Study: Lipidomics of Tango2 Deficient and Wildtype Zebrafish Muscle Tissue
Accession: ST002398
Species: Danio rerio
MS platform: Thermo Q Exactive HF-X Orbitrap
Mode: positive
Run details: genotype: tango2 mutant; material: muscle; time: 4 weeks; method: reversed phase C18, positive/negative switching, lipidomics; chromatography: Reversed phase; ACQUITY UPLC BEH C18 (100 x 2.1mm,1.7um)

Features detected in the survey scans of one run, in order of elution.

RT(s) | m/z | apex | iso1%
567 | 745.479 | 8.7e6 | 39
567 | 664.529 | 5.5e6 | -
567 | 691.528 | 2.5e6 | -
568 | 1520.069 | 8.1e6 | 98
568 | 728.559 | 5.6e6 | 63
568 | 773.591 | 5.3e6 | -
568 | 761.451 | 2.8e6 | -
568 | 878.881 | 2.8e6 | -
568 | 1523.096 | 2.5e6 | -
568 | 1652.449 | 2.5e6 | -
570 | 740.559 | 2.3e7 | 51
570 | 885.549 | 6.9e6 | 57
570 | 635.464 | 6.7e6 | -
570 | 786.506 | 4.6e6 | 70
570 | 760.490 | 3.9e6 | -
570 | 903.577 | 2.3e6 | -
571 | 922.595 | 1.8e7 | 50
571 | 630.510 | 1.6e7 | 41
571 | 335.258 | 1.2e7 | -
571 | 595.473 | 7.0e6 | -
571 | 1682.176 | 6.4e6 | 96
571 | 572.525 | 6.4e6 | -
571 | 607.390 | 5.7e6 | -
571 | 1605.167 | 3.6e6 | -
572 | 450.809 | 1.4e7 | 61
572 | 769.477 | 1.0e7 | -
572 | 1570.089 | 9.7e6 | 119
572 | 586.438 | 7.1e6 | 36
572 | 1544.067 | 6.2e6 | 90
572 | 846.530 | 5.9e6 | -
572 | 575.504 | 5.8e6 | 35
572 | 1695.180 | 3.9e6 | -
572 | 554.514 | 3.3e6 | -
574 | 848.616 | 2.3e7 | 59
574 | 840.554 | 2.2e7 | 56
574 | 1628.165 | 2.2e7 | 112
574 | 772.530 | 1.7e7 | 57
574 | 862.595 | 1.5e7 | 58
574 | 1627.156 | 1.3e7 | -
574 | 1732.192 | 1.2e7 | 114
